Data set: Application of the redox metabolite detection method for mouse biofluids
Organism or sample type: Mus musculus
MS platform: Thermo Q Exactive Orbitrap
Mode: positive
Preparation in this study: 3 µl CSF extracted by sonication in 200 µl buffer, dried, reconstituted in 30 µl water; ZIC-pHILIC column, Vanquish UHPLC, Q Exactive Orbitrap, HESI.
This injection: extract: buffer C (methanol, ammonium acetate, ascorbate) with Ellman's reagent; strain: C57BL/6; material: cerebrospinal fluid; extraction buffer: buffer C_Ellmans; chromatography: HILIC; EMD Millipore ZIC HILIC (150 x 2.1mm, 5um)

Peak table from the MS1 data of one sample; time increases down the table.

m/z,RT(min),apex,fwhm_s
220.177,13.00,2.9e4,59
87.092,13.00,2.7e4,11
280.162,13.00,2.7e4,11
234.149,13.00,2.6e4,20
362.210,13.00,2.5e4,9
273.960,13.00,2.0e4,15
332.999,13.04,2.8e4,57
138.091,13.04,2.7e4,31
268.190,13.04,2.5e4,44
685.201,13.04,2.4e4,31
131.086,13.04,2.3e4,9
300.201,13.04,2.2e4,18
116.107,13.04,2.1e4,18
520.436,13.04,1.8e4,9
153.127,13.07,3.0e4,11
457.157,13.07,2.3e4,20
468.388,13.07,2.1e4,9
237.169,13.07,1.8e4,9
340.267,13.11,3.2e4,61
372.065,13.11,3.2e4,94
297.057,13.11,2.7e4,44
197.154,13.11,2.2e4,20
118.068,13.11,2.1e4,22
220.182,13.11,2.1e4,15
472.339,13.11,2.1e4,11
143.154,13.11,1.9e4,13
98.984,13.15,4.5e4,57
140.959,13.15,2.8e4,26
445.119,13.15,2.4e4,11
154.086,13.18,2.6e4,28
102.091,13.18,2.4e4,13
122.060,13.18,2.4e4,15
233.967,13.18,2.2e4,24
168.138,13.18,1.9e4,17
120.972,13.22,5.8e4,273
244.190,13.22,4.0e4,26
166.046,13.22,3.1e4,39
374.062,13.22,2.8e4,63
220.133,13.22,2.5e4,28
175.112,13.22,2.3e4,20
234.148,13.22,2.3e4,22
156.138,13.26,4.7e4,79
124.041,13.26,4.4e4,166
358.979,13.26,3.0e4,126
158.118,13.26,3.0e4,63
132.102,13.26,2.8e4,48
512.415,13.26,2.7e4,28
332.005,13.26,2.6e4,18
186.185,13.26,2.6e4,46
464.143,13.26,2.6e4,24
425.287,13.26,2.4e4,13
170.165,13.26,2.1e4,26
147.076,13.29,7.9e4,9
166.097,13.29,3.9e4,71
185.092,13.29,3.7e4,22
274.910,13.29,3.3e4,18
274.994,13.29,2.9e4,15
117.102,13.29,2.8e4,35
183.149,13.29,2.7e4,24
127.112,13.29,2.7e4,11
364.136,13.29,2.5e4,31
375.937,13.29,2.5e4,13
139.075,13.29,2.3e4,20
167.081,13.29,2.2e4,22
400.254,13.29,2.1e4,13
247.226,13.29,2.1e4,9
577.413,13.29,1.7e4,11
196.118,13.33,8.7e4,37
189.134,13.33,3.6e4,28
570.456,13.33,3.1e4,35
223.063,13.33,2.6e4,28
708.486,13.33,2.4e4,33
187.133,13.33,2.3e4,15
449.366,13.33,2.2e4,17
230.175,13.33,2.1e4,11
336.310,13.33,2.1e4,39
118.068,13.33,2.0e4,11
488.300,13.36,3.4e4,52
125.107,13.36,3.1e4,57
100.039,13.36,2.1e4,11
117.139,13.36,2.1e4,22
122.006,13.40,6.0e4,269
203.955,13.40,4.2e4,132
444.331,13.40,3.3e4,152
128.071,13.40,2.7e4,24
116.107,13.40,2.6e4,18
185.117,13.44,2.9e4,26
153.127,13.44,2.8e4,11
206.067,13.44,2.5e4,59
220.182,13.44,2.3e4,15
254.175,13.44,1.9e4,15
300.201,13.44,1.9e4,11
161.128,13.47,1.2e5,22
580.322,13.47,3.8e4,13
256.263,13.47,3.2e4,118
140.959,13.47,2.8e4,20
75.093,13.47,2.7e4,20
327.252,13.47,2.5e4,26
131.086,13.47,2.5e4,18
144.102,13.47,2.3e4,15
268.190,13.47,2.2e4,15
236.897,13.51,3.6e4,80
232.042,13.51,3.6e4,49
238.180,13.51,3.5e4,105
141.139,13.51,2.7e4,42
106.086,13.51,2.4e4,24
222.112,13.51,2.3e4,24
111.117,13.51,2.0e4,20
142.086,13.51,1.9e4,11
588.445,13.51,1.8e4,11
139.018,13.55,1.2e5,11
125.096,13.55,3.0e4,57
180.044,13.55,3.0e4,26
101.071,13.55,2.6e4,18
189.148,13.55,2.4e4,22
190.050,13.55,2.4e4,15
118.050,13.55,2.2e4,18
120.024,13.55,2.0e4,9
162.929,13.58,1.0e5,407
96.957,13.58,6.4e4,270
172.141,13.58,2.0e4,15
99.055,13.58,1.9e4,11
226.159,13.62,3.1e4,129
185.153,13.62,2.2e4,24
234.149,13.62,2.1e4,20
251.046,13.62,2.0e4,28
304.299,13.62,2.0e4,15
278.247,13.66,2.4e4,9
759.220,13.66,2.3e4,18
150.121,13.66,2.2e4,22
708.486,13.66,2.2e4,11
154.948,13.66,2.0e4,15
139.018,13.69,1.2e5,15
308.885,13.69,2.9e4,46
322.909,13.69,2.4e4,68
166.064,13.69,2.4e4,11
252.123,13.69,2.4e4,26
118.068,13.69,1.9e4,9
157.086,13.69,1.7e4,9
183.102,13.69,1.7e4,9
186.185,13.73,3.3e4,87
168.138,13.73,3.1e4,126
193.122,13.73,2.8e4,18
417.238,13.73,2.7e4,11
178.035,13.73,2.7e4,59
280.104,13.73,2.6e4,28
612.180,13.73,2.6e4,18
233.967,13.73,2.6e4,13
175.112,13.73,2.3e4,9
297.057,13.73,2.1e4,24
261.946,13.73,2.0e4,9
144.102,13.73,2.0e4,11
468.389,13.73,1.8e4,15
195.974,13.77,3.9e4,240
178.123,13.77,3.8e4,112
333.334,13.77,3.8e4,31
179.064,13.77,3.5e4,111
312.167,13.77,3.1e4,44
202.069,13.77,3.1e4,13
362.210,13.77,2.9e4,13
188.129,13.77,2.8e4,11
116.107,13.77,2.3e4,11
230.175,13.77,2.1e4,18
215.164,13.77,2.0e4,15
170.925,13.77,1.8e4,13
332.005,13.80,2.6e4,20
167.081,13.80,2.4e4,20
120.024,13.80,2.1e4,11
223.063,13.80,1.8e4,9
254.175,13.80,1.7e4,9
394.352,13.84,3.6e4,67
521.380,13.84,3.1e4,22
160.120,13.84,2.5e4,15
101.071,13.84,2.4e4,9
166.046,13.84,2.2e4,18
124.112,13.84,2.1e4,13
316.188,13.88,4.8e4,92
244.190,13.88,3.1e4,28
117.102,13.88,3.0e4,30
437.345,13.88,2.9e4,143
127.075,13.88,2.8e4,103
140.959,13.88,2.6e4,165
156.102,13.88,2.5e4,86
366.066,13.88,2.3e4,18
142.086,13.88,2.1e4,39
219.983,13.88,2.0e4,20
327.252,13.91,3.2e4,78
169.086,13.91,2.9e4,221
155.982,13.91,2.2e4,25
371.021,13.91,2.0e4,11
439.219,13.91,2.0e4,42
183.138,13.91,1.8e4,13
139.018,13.95,1.2e5,7
137.984,13.95,3.8e4,125
380.336,13.95,2.8e4,58
242.914,13.95,2.2e4,29
197.008,13.98,4.6e4,254
493.349,13.98,3.4e4,34
166.064,13.98,3.3e4,135
415.211,13.98,2.8e4,33
180.044,13.98,2.1e4,18
533.387,13.98,2.1e4,12
193.159,13.98,2.1e4,31
191.128,13.98,1.8e4,12
141.139,13.98,1.7e4,10
116.053,14.02,3.8e4,79
158.173,14.02,3.1e4,67
209.075,14.02,3.0e4,24
468.389,14.02,3.0e4,16
317.149,14.02,2.7e4,47
202.068,14.02,2.7e4,15
254.175,14.02,2.7e4,50
127.087,14.02,2.5e4,37
154.948,14.02,2.4e4,35
304.936,14.02,2.4e4,8
457.157,14.02,2.4e4,52
425.287,14.02,2.2e4,69
251.070,14.02,1.9e4,19
512.415,14.05,2.6e4,8
112.039,14.05,2.4e4,21
308.885,14.05,2.3e4,23
154.050,14.05,2.3e4,77
256.175,14.05,1.8e4,12
191.077,14.07,8.4e4,23
249.108,14.07,5.7e4,7
231.069,14.07,3.7e4,23
350.326,14.07,3.5e4,80
154.086,14.07,2.9e4,138
236.113,14.07,2.8e4,45
99.055,14.07,2.4e4,19
118.050,14.07,2.3e4,41
185.092,14.07,2.3e4,12
116.002,14.07,2.0e4,15
558.249,14.07,1.9e4,13
422.337,14.07,1.9e4,14
129.102,14.10,5.3e4,25
355.154,14.10,3.4e4,68
129.066,14.10,2.9e4,321
225.052,14.10,2.8e4,17
249.067,14.10,2.7e4,10
358.200,14.10,2.6e4,22
226.086,14.10,2.6e4,21
550.217,14.10,2.4e4,14
297.040,14.10,2.2e4,11
251.135,14.10,2.1e4,8
143.081,14.10,2.1e4,29
126.128,14.10,2.0e4,11
121.076,14.10,2.0e4,15
84.081,14.12,3.7e4,25
267.112,14.12,2.2e4,19
174.001,14.12,1.9e4,12
614.482,14.12,1.8e4,18
169.095,14.15,5.6e4,21
172.097,14.15,3.3e4,130
226.097,14.15,2.2e4,84
177.109,14.17,2.3e4,15
159.157,14.17,1.8e4,16
535.264,14.20,3.4e4,125
199.091,14.20,3.1e4,20
158.118,14.20,2.7e4,56
137.096,14.20,2.0e4,12
240.096,14.20,1.9e4,22
164.136,14.20,1.8e4,17
154.123,14.22,4.7e4,22
493.407,14.22,2.2e4,50
708.487,14.22,2.1e4,32
103.131,14.22,2.0e4,20
125.038,14.25,4.3e4,24
405.299,14.25,2.9e4,44
217.107,14.25,2.9e4,39
203.143,14.25,2.6e4,34
150.121,14.25,2.4e4,53
159.100,14.25,2.1e4,12
155.154,14.25,1.8e4,11
275.258,14.25,1.8e4,29
183.101,14.27,2.7e4,102
239.128,14.27,1.9e4,12
512.415,14.30,2.6e4,12
460.269,14.30,2.4e4,28
246.181,14.32,1.2e5,21
260.912,14.32,3.3e4,193
261.946,14.32,2.6e4,113
234.149,14.32,2.6e4,41
472.339,14.32,2.3e4,118
174.001,14.32,2.0e4,27
417.238,14.32,1.9e4,23
180.102,14.35,2.8e4,15
126.128,14.35,2.3e4,39
221.074,14.35,2.1e4,40
174.112,14.35,1.9e4,18
468.388,14.35,1.8e4,21
74.079,14.37,2.1e4,27
139.018,14.42,1.2e5,27
75.093,14.45,3.6e4,66
280.104,14.45,3.1e4,74
171.959,14.45,2.5e4,36
111.117,14.45,2.4e4,86
760.218,14.45,2.0e4,17
400.305,14.45,1.9e4,23
229.143,14.45,1.8e4,23
179.128,14.47,2.0e4,12
170.129,14.47,1.9e4,11
556.440,14.47,1.8e4,27
181.170,14.50,2.2e4,20
364.136,14.50,1.9e4,17
159.157,14.50,1.8e4,18
200.201,14.52,2.2e4,12
240.096,14.52,2.2e4,14
143.048,14.52,1.8e4,23
139.018,14.55,1.1e5,23
220.919,14.55,4.3e4,33
308.885,14.55,2.9e4,124
185.092,14.55,2.3e4,38
314.146,14.55,2.0e4,20
74.098,14.57,7.0e4,41
292.908,14.57,2.7e4,24
136.112,14.57,2.3e4,21
476.321,14.57,2.2e4,45
159.065,14.57,2.1e4,72
154.123,14.57,2.0e4,17
200.128,14.57,1.9e4,8
100.024,14.60,4.7e4,563
137.071,14.60,3.4e4,49
100.039,14.60,3.0e4,130
79.021,14.60,2.8e4,127
123.080,14.60,2.6e4,330
570.456,14.60,2.6e4,68
685.201,14.60,2.6e4,74
188.129,14.60,2.6e4,168
277.179,14.60,2.6e4,50
194.154,14.60,2.5e4,126
460.268,14.60,2.3e4,32
550.217,14.60,2.1e4,23
344.227,14.60,1.9e4,9
137.025,14.60,1.9e4,11
74.094,14.62,4.2e4,12
252.123,14.62,2.8e4,258
237.169,14.62,2.6e4,207
239.128,14.62,2.0e4,20
70.065,14.62,1.9e4,30
187.096,14.62,1.8e4,20
304.936,14.62,1.8e4,24
98.984,14.65,4.3e4,56
175.111,14.65,3.4e4,12
101.071,14.65,2.4e4,222
378.900,14.65,2.2e4,39
218.895,14.65,2.1e4,20
177.112,14.65,2.1e4,42
309.227,14.65,2.0e4,59
475.969,14.65,1.9e4,11
197.117,14.65,1.8e4,14
164.136,14.70,1.9e4,24
103.131,14.70,1.8e4,42
184.130,14.73,6.6e4,26
175.112,14.73,3.8e4,24
311.944,14.73,2.5e4,45
153.066,14.73,2.4e4,12
247.226,14.73,2.1e4,24
219.083,14.73,1.9e4,9
256.175,14.73,1.8e4,18
456.938,14.75,8.1e4,23
185.118,14.75,4.2e4,36
464.143,14.75,3.1e4,50
333.334,14.75,2.3e4,44
183.138,14.75,2.3e4,41
277.237,14.75,1.8e4,24
221.074,14.75,1.7e4,20
176.116,14.78,7.8e4,26
130.933,14.78,3.6e4,286
513.929,14.78,2.1e4,14
120.089,14.78,1.9e4,20
207.109,14.80,4.8e4,21
229.091,14.80,2.1e4,12
297.057,14.80,2.1e4,48
118.123,14.80,1.8e4,15
262.165,14.80,1.8e4,30
197.101,14.83,4.9e4,23
158.092,14.83,4.8e4,27
130.097,14.83,4.8e4,21
175.112,14.83,4.7e4,18
83.060,14.83,3.7e4,186
449.366,14.83,3.6e4,100
251.046,14.83,3.2e4,84
167.103,14.83,3.0e4,21
122.084,14.83,2.9e4,26
138.105,14.83,2.9e4,11
187.132,14.83,2.7e4,101
74.113,14.83,2.4e4,130
170.925,14.83,2.3e4,15
305.268,14.83,2.2e4,80
126.066,14.83,2.2e4,36
141.066,14.83,2.2e4,53
215.164,14.83,2.2e4,15
539.163,14.83,2.0e4,27
614.482,14.83,2.0e4,23
121.086,14.83,2.0e4,17
87.044,14.83,1.9e4,35
458.032,14.83,1.9e4,14
242.914,14.85,3.1e4,42
166.134,14.85,2.6e4,20
